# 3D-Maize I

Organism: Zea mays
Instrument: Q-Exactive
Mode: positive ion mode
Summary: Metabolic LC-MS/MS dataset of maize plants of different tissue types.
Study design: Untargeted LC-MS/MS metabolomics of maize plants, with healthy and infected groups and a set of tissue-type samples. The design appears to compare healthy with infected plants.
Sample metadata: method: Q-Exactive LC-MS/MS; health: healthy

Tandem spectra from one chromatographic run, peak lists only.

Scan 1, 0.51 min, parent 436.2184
85.0298 (1927)
97.0295 (841)
120.0820 (892)
139.0038 (621)
139.0409 (2202)
139.0643 (545)
149.0236 (10000)
152.0363 (539)
154.0519 (1406)
166.0877 (798)
167.0363 (1837)
167.0706 (3455)
168.0657 (3674)
172.0619 (544)
181.0862 (3589)
183.0674 (1863)
188.0733 (522)
200.0948 (1764)
211.0963 (8223)
212.1023 (775)
236.9755 (726)
248.9940 (677)
262.9537 (621)
263.9153 (829)
264.9248 (2094)
274.0960 (609)
281.9243 (759)
282.9335 (642)

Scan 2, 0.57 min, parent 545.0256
145.0346 (3635)
163.0451 (2302)
188.0708 (722)
189.0245 (1710)
211.0451 (779)
233.0140 (1483)
237.0247 (2009)
239.0402 (2561)
240.0462 (712)
255.0348 (2318)
257.0509 (2739)
265.0192 (3884)
266.0212 (1031)
283.0297 (10000)
284.0317 (2583)
285.0280 (1213)
301.0403 (2340)
309.0085 (2688)
310.0115 (717)
327.0194 (8159)
328.0214 (2455)
329.0171 (1173)
352.9987 (1550)
371.0092 (8730)
372.0115 (2854)
373.0059 (1515)
389.0197 (3025)
390.0223 (939)

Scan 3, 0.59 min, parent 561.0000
120.0813 (1552)
158.9980 (656)
161.0138 (397)
166.0865 (1293)
168.9827 (369)
175.0003 (1083)
186.9915 (6836)
187.9975 (302)
188.0734 (1151)
205.0019 (9116)
205.0997 (333)
212.9728 (736)
218.9915 (1208)
223.0161 (759)
230.9816 (5073)
234.9929 (301)
248.9917 (10000)
249.9995 (988)
267.0073 (768)
299.0130 (316)
343.0013 (717)
365.1119 (1023)
366.0787 (4951)
367.0881 (357)
368.9808 (293)
386.9861 (3511)
404.9976 (3213)
406.0096 (316)

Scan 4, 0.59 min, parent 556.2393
103.0545 (239)
120.0810 (10000)
121.0844 (894)
131.0493 (331)
149.0597 (437)
166.0863 (9033)
167.0701 (278)
167.0896 (1013)
181.0859 (165)
211.0966 (544)
280.0128 (110)
298.0235 (152)

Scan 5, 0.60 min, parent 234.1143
85.0655 (292)
86.0977 (153)
87.0455 (237)
102.0929 (174)
111.0455 (133)
123.9660 (298)
132.1036 (144)
144.1038 (184)
145.0303 (668)
148.0988 (596)
155.0722 (134)
158.9983 (139)
161.0209 (1003)
170.0834 (139)
173.0829 (161)
177.0335 (196)
177.0546 (5850)
178.0580 (606)
186.9942 (303)
187.1466 (146)
188.0943 (282)
190.0529 (132)
190.1100 (161)
205.0018 (315)
216.1260 (291)
218.0811 (269)
230.9811 (390)
234.1123 (10000)

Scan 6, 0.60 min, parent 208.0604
94.0666 (796)
120.0810 (9202)
121.0666 (970)
121.0844 (1276)
136.0775 (649)
137.0472 (3095)
146.0601 (1260)
149.0597 (780)
150.0568 (786)
162.0546 (853)
162.0936 (1013)
163.0265 (1798)
164.0342 (1184)
164.0703 (1293)
165.0423 (2223)
166.0863 (1996)
168.0291 (1252)
178.0498 (5162)
180.0655 (10000)
181.0696 (1318)
183.0526 (1523)
190.0496 (978)
190.0904 (1142)
190.1225 (841)
192.0652 (1653)
192.1017 (890)
193.0370 (3224)
208.0638 (6695)

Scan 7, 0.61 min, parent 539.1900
103.0543 (250)
120.0810 (10000)
121.0844 (889)
131.0492 (238)
140.0705 (1844)
148.0606 (214)
149.0598 (271)
156.0656 (226)
166.0496 (447)
166.0863 (8472)
167.0897 (977)
188.0712 (303)
194.0448 (2205)
195.0477 (283)
197.0920 (1124)
212.0565 (610)
214.0712 (767)
221.0504 (291)
240.0354 (305)
245.0503 (253)
282.0456 (375)
308.0597 (225)
315.0556 (293)
334.0400 (261)
359.0462 (455)
366.0670 (1161)
367.0689 (305)
384.0790 (239)

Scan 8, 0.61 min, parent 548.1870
118.0654 (233)
120.0810 (363)
132.0823 (104)
144.0808 (297)
146.0600 (1967)
147.0634 (249)
159.0916 (322)
160.0774 (113)
164.0362 (128)
166.0863 (291)
170.0625 (146)
176.0734 (227)
188.0706 (10000)
189.0740 (1326)
201.0244 (105)
205.0972 (2961)
206.1007 (470)
222.0796 (301)
323.0893 (228)

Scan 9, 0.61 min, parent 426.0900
85.0295 (375)
97.0295 (446)
120.0810 (10000)
127.0398 (422)
132.1032 (392)
147.0455 (1529)
149.0609 (408)
160.0779 (356)
166.0886 (8745)
167.0913 (494)
178.0883 (537)
185.0420 (5462)
188.0731 (1748)
191.0573 (728)
203.0554 (610)
204.1020 (9699)
205.0049 (837)
230.9850 (472)
231.0504 (2290)
246.0434 (448)
248.9962 (1952)
264.0482 (2580)
265.1438 (447)
280.0156 (546)
323.0926 (690)
366.1617 (2393)
382.0489 (469)
395.0879 (478)

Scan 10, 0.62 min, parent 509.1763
103.0546 (254)
120.0810 (10000)
121.0844 (966)
129.1388 (101)
131.0492 (270)
136.0392 (162)
149.0597 (321)
155.1179 (103)
164.0341 (1716)
165.0377 (182)
166.0863 (8125)
167.0898 (952)
182.0448 (686)
265.0861 (124)
493.2807 (401)

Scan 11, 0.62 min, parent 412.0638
80.0597 (291)
85.0301 (544)
97.0660 (458)
97.0822 (341)
120.0811 (8730)
121.0853 (676)
145.0367 (384)
166.0886 (5928)
185.0421 (2988)
188.0721 (424)
203.0543 (616)
205.0506 (2563)
232.1364 (387)
237.0278 (342)
248.1162 (602)
250.0368 (1726)
250.0814 (3743)
251.0888 (10000)
252.0946 (346)
255.0387 (475)
283.0328 (571)
309.0988 (578)
324.1090 (388)
327.0259 (1431)
366.0714 (452)
367.0755 (544)
367.1521 (516)

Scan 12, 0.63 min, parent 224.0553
123.0460 (2705)
137.0492 (2059)
147.0462 (788)
153.0441 (756)
155.9772 (1141)
162.0551 (1072)
164.0367 (1177)
165.0443 (1788)
165.0567 (963)
166.0159 (724)
166.0526 (713)
175.0419 (1031)
177.9592 (696)
178.0527 (2903)
178.0892 (1417)
179.0604 (1742)
180.0683 (6055)
181.0398 (1312)
193.0405 (1615)
196.0638 (4944)
200.9755 (730)
206.0849 (1455)
206.1216 (667)
207.0689 (1075)
208.0423 (754)
208.0641 (10000)
209.0357 (978)
224.0592 (6064)

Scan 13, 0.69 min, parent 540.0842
120.0825 (7461)
121.0851 (798)
140.0708 (2474)
143.0202 (1128)
146.0610 (667)
164.0358 (635)
166.0864 (6377)
167.0918 (1169)
188.0736 (3362)
194.0480 (1191)
197.0952 (1433)
203.0429 (1202)
221.0541 (2316)
240.0356 (2362)
282.0508 (2310)
290.0553 (1559)
306.0518 (1427)
315.0574 (2313)
334.0473 (1841)
341.0422 (1272)
359.0460 (2629)
360.0540 (660)
366.0668 (10000)
367.0695 (2532)
368.0707 (1819)
378.0367 (1351)
384.0846 (1897)
523.3022 (1423)

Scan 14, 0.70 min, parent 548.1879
118.0667 (202)
132.0810 (136)
144.0808 (311)
146.0601 (2024)
147.0636 (246)
159.0918 (304)
164.0363 (114)
188.0706 (10000)
189.0741 (1461)
205.0971 (2922)
206.1006 (441)

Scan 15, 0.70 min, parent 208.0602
91.0549 (631)
120.0809 (714)
125.0012 (547)
135.0333 (451)
136.0411 (482)
137.0472 (3062)
146.0620 (475)
149.0617 (655)
150.0571 (554)
152.0346 (608)
162.0550 (1456)
163.0265 (1908)
164.0341 (952)
164.0708 (599)
165.0421 (2401)
166.0494 (575)
168.0293 (1481)
178.0498 (4480)
179.0534 (626)
180.0437 (447)
180.0655 (10000)
181.0690 (1300)
183.0554 (1639)
190.0501 (1045)
190.0784 (429)
192.0688 (503)
193.0369 (3376)
208.0637 (6597)

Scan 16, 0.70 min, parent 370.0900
85.0290 (1163)
97.0299 (528)
127.0409 (532)
138.0563 (253)
145.0305 (1376)
146.0623 (618)
147.0574 (451)
162.0572 (2610)
163.0480 (313)
164.0366 (1168)
177.0547 (4319)
178.0591 (994)
182.0475 (231)
189.0690 (500)
190.0528 (571)
207.0675 (389)
208.0403 (3740)
208.0635 (723)
208.1365 (489)
209.0424 (232)
210.0415 (236)
237.0281 (237)
239.0435 (408)
265.0231 (439)
283.0345 (939)
309.0150 (443)
327.0240 (448)
370.0898 (10000)

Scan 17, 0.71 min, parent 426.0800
84.9127 (908)
85.0297 (1036)
87.0706 (661)
120.0822 (675)
127.0389 (807)
164.0361 (821)
166.0879 (974)
185.0420 (10000)
186.0482 (745)
188.0719 (1435)
191.0569 (1385)
203.0556 (3130)
204.1040 (966)
231.0514 (4648)
237.0301 (728)
246.0424 (608)
256.0159 (822)
264.0486 (5335)
280.0175 (2835)
298.0267 (1888)
322.0276 (1377)
340.0400 (868)
355.7460 (758)
366.1626 (791)
382.0519 (3767)
395.0874 (1200)
396.0944 (874)
410.1110 (738)

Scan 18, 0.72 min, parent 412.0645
85.0294 (1479)
97.0296 (1300)
97.9530 (737)
104.0359 (709)
120.0823 (1081)
127.0403 (1212)
185.0450 (3582)
240.0384 (1096)
242.1002 (2307)
250.0330 (6105)
251.0922 (3068)
264.0373 (943)
294.0530 (918)
306.0500 (1117)
308.0655 (1050)
348.0619 (1354)
366.0690 (10000)
367.0750 (1878)

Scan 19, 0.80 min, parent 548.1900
118.0653 (219)
132.0809 (114)
144.0809 (335)
146.0601 (2078)
147.0635 (241)
159.0917 (255)
164.0341 (160)
170.0602 (122)
188.0706 (10000)
189.0740 (1389)
205.0972 (3196)
206.1006 (372)

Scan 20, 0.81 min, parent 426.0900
127.0396 (686)
164.0343 (485)
167.9268 (471)
168.0449 (524)
185.0422 (10000)
190.0490 (543)
191.0579 (2222)
203.0550 (1248)
220.1210 (636)
231.0476 (3529)
237.0311 (608)
256.0159 (2155)
264.0519 (2721)
275.7905 (540)
280.0181 (3620)
298.0279 (3211)
322.0249 (1464)
382.0506 (2058)
395.0902 (788)
400.0601 (1055)
409.1060 (673)

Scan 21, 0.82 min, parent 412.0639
78.1053 (731)
82.9920 (885)
85.0296 (1555)
97.0299 (1057)
111.0722 (823)
127.0414 (907)
145.0360 (1006)
185.0442 (1084)
203.0554 (1029)
240.0138 (1107)
240.0389 (3641)
251.0928 (1306)
282.0500 (1367)
308.0652 (1708)
318.0502 (1632)
319.0534 (1079)
366.0656 (10000)
367.0760 (4193)
368.0635 (1176)
384.0814 (1814)

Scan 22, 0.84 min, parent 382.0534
85.0299 (331)
90.0564 (282)
97.0298 (109)
109.0298 (95)
127.0409 (112)
136.0619 (1605)
147.0052 (634)
162.0790 (91)
164.0360 (99)
177.0569 (94)
185.0421 (555)
185.0839 (123)
202.1090 (622)
203.1128 (93)
207.0286 (523)
220.0615 (102)
220.0994 (153)
220.1225 (2050)
221.0460 (170)
221.1235 (135)
234.0656 (85)
252.0729 (1404)
382.0535 (10000)

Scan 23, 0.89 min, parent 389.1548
85.0299 (450)
127.0408 (269)
136.0398 (493)
140.0707 (765)
149.0234 (5771)
154.0501 (646)
155.0589 (220)
155.0724 (1062)
164.0342 (4609)
165.0376 (492)
166.0500 (1694)
167.0341 (674)
170.0836 (706)
173.0833 (236)
177.0552 (540)
179.0235 (218)
181.0516 (251)
182.0449 (1633)
183.0503 (130)
194.0204 (315)
194.0448 (10000)
208.0636 (503)
209.0661 (184)
210.0424 (136)
212.0553 (2505)
227.0915 (513)
228.0908 (605)
229.1084 (126)

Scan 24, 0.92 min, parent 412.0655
113.8452 (388)
164.0363 (699)
222.0284 (566)
231.0387 (502)
240.0372 (681)
251.0927 (443)
264.0393 (912)
282.0512 (1637)
290.0538 (598)
294.0508 (782)
306.0503 (1768)
308.0659 (845)
318.0521 (2164)
348.0593 (715)
366.0666 (10000)
367.0672 (2966)
368.0672 (1711)
384.0879 (568)

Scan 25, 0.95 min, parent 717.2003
85.0297 (229)
136.0394 (992)
152.0356 (195)
164.0342 (10000)
165.0376 (883)
166.0502 (818)
178.0523 (215)
182.0449 (4353)
183.0508 (334)
194.0197 (251)
194.0448 (9106)
195.0483 (947)
212.0552 (3079)
213.0621 (310)
363.0734 (111)
366.0869 (567)
376.0997 (523)
447.3485 (100)

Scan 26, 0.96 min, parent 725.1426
91.9249 (114)
147.0065 (263)
164.0366 (382)
182.0467 (121)
185.0443 (272)
204.0299 (336)
208.0638 (247)
366.0794 (3445)
367.0820 (498)
381.9837 (356)
382.0078 (421)
382.0536 (10000)
383.0565 (2190)
384.0617 (605)

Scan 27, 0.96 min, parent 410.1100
76.0613 (108)
85.0296 (178)
97.0298 (152)
127.0398 (138)
179.1902 (96)
185.0419 (762)
203.0543 (215)
230.0462 (135)
231.0386 (107)
240.0376 (174)
248.0295 (198)
248.0529 (3376)
248.1297 (116)
249.0605 (398)
264.0380 (117)
271.2724 (90)
282.0503 (423)
290.0540 (338)
294.0491 (97)
306.0509 (194)
308.0646 (194)
309.3167 (90)
318.0502 (214)
348.0609 (131)
357.0559 (90)
366.0671 (2151)
384.0833 (186)
410.1062 (10000)

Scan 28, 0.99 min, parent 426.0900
84.9610 (836)
97.0271 (588)
185.0422 (10000)
186.0478 (849)
191.0580 (2233)
203.0555 (2356)
215.0207 (577)
219.0197 (1593)
231.0476 (5052)
237.0321 (2997)
238.0059 (1746)
240.0199 (626)
256.0172 (5434)
262.0042 (908)
264.0524 (2240)
274.0264 (868)
280.0125 (8944)
298.0231 (8938)
322.0234 (5139)
324.0426 (586)
340.0379 (955)
364.0416 (1020)
366.0811 (823)
380.0617 (643)
382.0434 (7243)
395.0821 (3116)
396.0963 (1012)
400.0564 (4062)

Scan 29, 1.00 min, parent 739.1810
127.8930 (103)
164.0355 (220)
185.0446 (732)
188.0726 (184)
203.0540 (134)
204.0266 (770)
229.2914 (127)
234.0385 (825)
252.9713 (580)
290.9842 (120)
294.9809 (262)
366.0795 (8672)
367.0842 (1265)
394.0805 (119)
396.0903 (10000)
397.0106 (1718)
397.0924 (1832)
398.0244 (429)
410.1139 (215)
415.9987 (191)
417.0056 (126)
679.0888 (140)

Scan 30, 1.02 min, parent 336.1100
81.0307 (136)
81.0349 (659)
85.0298 (622)
88.0768 (131)
97.0294 (139)
98.8989 (101)
99.0455 (609)
109.0292 (807)
110.0615 (112)
127.0403 (171)
130.0660 (175)
136.0773 (123)
146.0601 (7324)
147.0641 (713)
174.0552 (2379)
175.0604 (217)
183.9993 (94)
188.0737 (145)
192.0686 (1558)
193.0701 (127)
234.1259 (114)
256.9130 (131)
318.0996 (247)
336.1055 (10000)

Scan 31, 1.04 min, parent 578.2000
118.0655 (210)
132.0823 (122)
144.0807 (299)
146.0600 (1813)
147.0638 (250)
157.0782 (153)
159.0921 (294)
188.0706 (10000)
189.0740 (1351)
190.0784 (126)
194.0473 (118)
203.0814 (591)
205.0972 (3306)
206.1007 (412)
325.1234 (121)
342.1503 (166)
366.0871 (136)

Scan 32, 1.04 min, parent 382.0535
85.0298 (1749)
97.0298 (1053)
116.1347 (261)
120.0820 (345)
127.0405 (610)
147.0073 (685)
176.0714 (324)
177.0556 (294)
185.0422 (6226)
203.0371 (328)
207.0290 (10000)
208.0359 (422)
208.0622 (362)
220.0601 (859)
220.1369 (1490)
221.0425 (3933)
221.0803 (615)
221.1400 (377)
277.0371 (469)
323.0909 (430)
337.0618 (364)
338.0912 (418)
354.1086 (653)

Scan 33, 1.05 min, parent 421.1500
85.0298 (308)
123.0457 (159)
137.0488 (395)
153.0438 (112)
153.0566 (328)
164.0367 (256)
166.0523 (209)
168.0679 (202)
179.0601 (155)
181.0395 (1115)
182.0451 (167)
188.0734 (148)
196.0605 (5620)
197.0638 (699)
224.0553 (10000)
225.0590 (1486)
242.0658 (1600)
243.0708 (106)

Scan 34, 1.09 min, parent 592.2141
118.0670 (169)
132.0809 (184)
144.0809 (319)
146.0602 (2012)
147.0635 (223)
159.0919 (281)
170.0621 (110)
188.0707 (10000)
189.0742 (1428)
205.0973 (3059)
206.1008 (470)
208.0639 (264)

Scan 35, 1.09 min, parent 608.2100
118.0668 (157)
132.0823 (126)
144.0811 (296)
146.0602 (1910)
147.0641 (237)
159.0942 (329)
188.0707 (10000)
189.0741 (1525)
205.0973 (3015)
206.1006 (293)

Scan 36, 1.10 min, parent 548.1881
85.0294 (110)
118.0669 (164)
132.0824 (140)
144.0809 (912)
145.0853 (132)
146.0601 (1975)
147.0656 (221)
159.0919 (273)
166.0518 (116)
188.0707 (10000)
189.0741 (1393)
205.0972 (3459)
206.1005 (426)
208.0606 (280)

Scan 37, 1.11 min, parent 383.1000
81.0349 (222)
85.0291 (1189)
97.0299 (512)
105.0197 (211)
109.0299 (227)
127.0407 (572)
147.0462 (485)
151.0414 (508)
163.0406 (182)
176.0720 (268)
177.0566 (252)
185.0422 (3289)
186.0477 (147)
207.0291 (4080)
208.0352 (567)
219.0197 (136)
220.0612 (179)
220.1360 (156)
221.0423 (1605)
221.0810 (282)
222.0488 (241)
222.0787 (176)
222.1510 (172)
257.1021 (138)
300.0426 (189)
323.0901 (367)
341.1653 (149)
383.0958 (10000)

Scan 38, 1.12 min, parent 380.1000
85.0297 (585)
97.0298 (411)
127.0402 (225)
136.0383 (91)
136.0764 (108)
140.0482 (177)
147.0467 (157)
155.0725 (421)
178.0516 (133)
185.0423 (728)
196.0624 (114)
199.0624 (156)
200.0358 (123)
208.0646 (130)
218.0423 (1892)
219.0483 (156)
220.0610 (186)
220.1360 (193)
233.0296 (142)
262.0479 (105)
380.0952 (10000)

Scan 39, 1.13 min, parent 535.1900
85.0298 (230)
118.0671 (194)
132.0824 (156)
133.0627 (253)
144.0809 (525)
146.0601 (2479)
147.0644 (316)
159.0918 (343)
166.0507 (327)
170.0622 (214)
178.0500 (354)
188.0707 (10000)
189.0740 (1584)
194.0448 (1376)
196.0638 (217)
205.0973 (2913)
206.1011 (377)
212.0555 (283)
224.0586 (176)

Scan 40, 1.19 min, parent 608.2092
118.0654 (175)
144.0807 (323)
146.0601 (1938)
147.0633 (216)
159.0916 (288)
188.0707 (10000)
189.0740 (1367)
190.0769 (116)
205.0972 (3137)
206.1007 (411)
224.0555 (108)

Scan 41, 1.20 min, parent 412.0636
77.0902 (1429)
85.0296 (2577)
97.0299 (1330)
99.8867 (1379)
149.0245 (1790)
156.0074 (1583)
171.0834 (1492)
177.0565 (2474)
183.1192 (1509)
185.0441 (2913)
188.0732 (2972)
194.0469 (1541)
232.9206 (1406)
237.0321 (1667)
237.7358 (1528)
248.0579 (6148)
249.0600 (10000)
250.0597 (2119)
251.0926 (1991)
297.8116 (1449)
315.1667 (1709)
325.8438 (1578)

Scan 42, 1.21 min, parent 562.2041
85.0295 (106)
118.0667 (198)
132.0824 (158)
144.0810 (581)
146.0601 (2375)
147.0639 (270)
159.0925 (283)
178.0499 (330)
188.0706 (10000)
189.0741 (1511)
194.0476 (134)
198.0791 (289)
205.0972 (2905)
206.1007 (447)

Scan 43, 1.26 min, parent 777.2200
85.0297 (110)
137.0488 (242)
153.0557 (138)
154.0513 (111)
164.0365 (380)
166.0500 (930)
178.0526 (452)
179.0234 (256)
180.0682 (239)
181.0396 (627)
194.0206 (327)
194.0449 (10000)
195.0481 (1064)
196.0607 (3123)
197.0671 (381)
208.0604 (4622)
209.0668 (428)
212.0554 (3772)
213.0620 (272)
224.0352 (293)
224.0554 (5586)
225.0629 (630)
226.0712 (1785)
242.0656 (1371)
243.0728 (213)
493.2863 (104)

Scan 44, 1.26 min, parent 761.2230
85.0296 (116)
150.0566 (175)
154.0513 (103)
164.0348 (163)
166.0503 (358)
178.0499 (1770)
179.0552 (106)
180.0657 (916)
193.0396 (240)
194.0449 (4741)
195.0490 (401)
196.0615 (516)
208.0334 (283)
208.0605 (10000)
209.0638 (1187)
212.0553 (1658)
213.0603 (153)
224.0590 (347)
226.0709 (1672)
227.0775 (205)

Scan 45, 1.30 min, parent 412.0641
85.0296 (1337)
97.0295 (1023)
119.9990 (631)
177.0170 (706)
177.0563 (1080)
185.0446 (3314)
203.0556 (851)
205.9541 (662)
237.0302 (644)
248.0576 (2909)
249.0568 (1884)
250.0616 (709)
266.9842 (703)
297.0851 (686)
412.0702 (10000)

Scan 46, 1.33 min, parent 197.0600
95.0496 (886)
98.9759 (156)
109.0655 (137)
116.9863 (145)
122.0603 (1080)
123.0443 (1113)
125.0600 (334)
134.9968 (129)
135.0316 (390)
137.0473 (551)
137.0597 (147)
139.0630 (573)
140.0471 (1521)
140.0706 (4993)
141.0547 (159)
141.0742 (319)
150.0550 (8330)
151.0586 (1826)
152.0708 (278)
153.0546 (647)
154.0580 (133)
155.0700 (367)
158.9964 (133)
178.0499 (10000)
179.0533 (2634)
180.0532 (270)
181.0365 (213)
181.0504 (131)

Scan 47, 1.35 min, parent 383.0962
81.0349 (535)
85.0298 (4409)
97.0298 (2957)
99.0454 (446)
109.0298 (534)
127.0408 (1970)
130.0659 (452)
147.0464 (442)
166.0523 (520)
176.0710 (3423)
177.0572 (2820)
178.0517 (782)
185.0421 (10000)
186.0476 (597)
194.0462 (729)
208.0628 (625)
220.1356 (648)
221.0419 (4202)
221.0815 (508)
222.0765 (1689)
251.2058 (476)
323.0939 (2054)
357.0886 (620)

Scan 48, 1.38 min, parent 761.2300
150.0549 (1013)
166.0515 (170)
178.0498 (10000)
179.0534 (861)
180.0679 (326)
181.0390 (162)
194.0478 (1853)
195.0510 (154)
196.0605 (3979)
197.0668 (373)
208.0638 (4583)
209.0673 (473)
212.0559 (554)
224.0551 (2313)
225.0620 (461)
226.0709 (1266)
242.0697 (660)
410.1123 (155)
493.2852 (121)

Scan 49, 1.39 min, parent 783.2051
115.8619 (169)
115.9959 (175)
163.9171 (216)
178.0523 (225)
185.0422 (2639)
203.0527 (394)
218.0450 (720)
224.0576 (294)
231.0511 (1221)
248.0575 (1048)
380.0953 (10000)
381.0993 (2324)
382.1106 (334)
396.0899 (1746)
397.0994 (266)
410.1060 (5859)
411.1110 (1514)
426.1008 (3799)
427.1097 (828)
435.9968 (224)
494.2943 (221)

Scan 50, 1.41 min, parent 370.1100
85.0290 (1959)
85.0663 (290)
97.0299 (517)
99.0454 (297)
109.0299 (406)
117.0350 (279)
127.0408 (796)
136.0394 (597)
145.0303 (1500)
145.0513 (290)
146.0320 (408)
147.0445 (602)
154.0518 (222)
159.1017 (884)
162.0549 (10000)
163.0586 (1209)
164.0365 (3796)
177.0546 (4631)
177.1145 (264)
178.0592 (1476)
182.0475 (824)
190.0499 (3464)
191.0533 (530)
204.0686 (520)
207.0682 (416)
208.0638 (4905)
209.0667 (610)
210.0399 (429)

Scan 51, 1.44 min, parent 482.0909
85.0300 (254)
97.0299 (269)
144.0821 (329)
178.0516 (313)
184.0752 (245)
185.0420 (2416)
209.0833 (165)
215.0396 (325)
230.0426 (1227)
258.0411 (1121)
276.0479 (4988)
277.0534 (311)
302.0280 (173)
320.0413 (187)
321.0682 (392)
438.1006 (10000)
439.1042 (2390)
440.1148 (272)
482.0905 (5049)
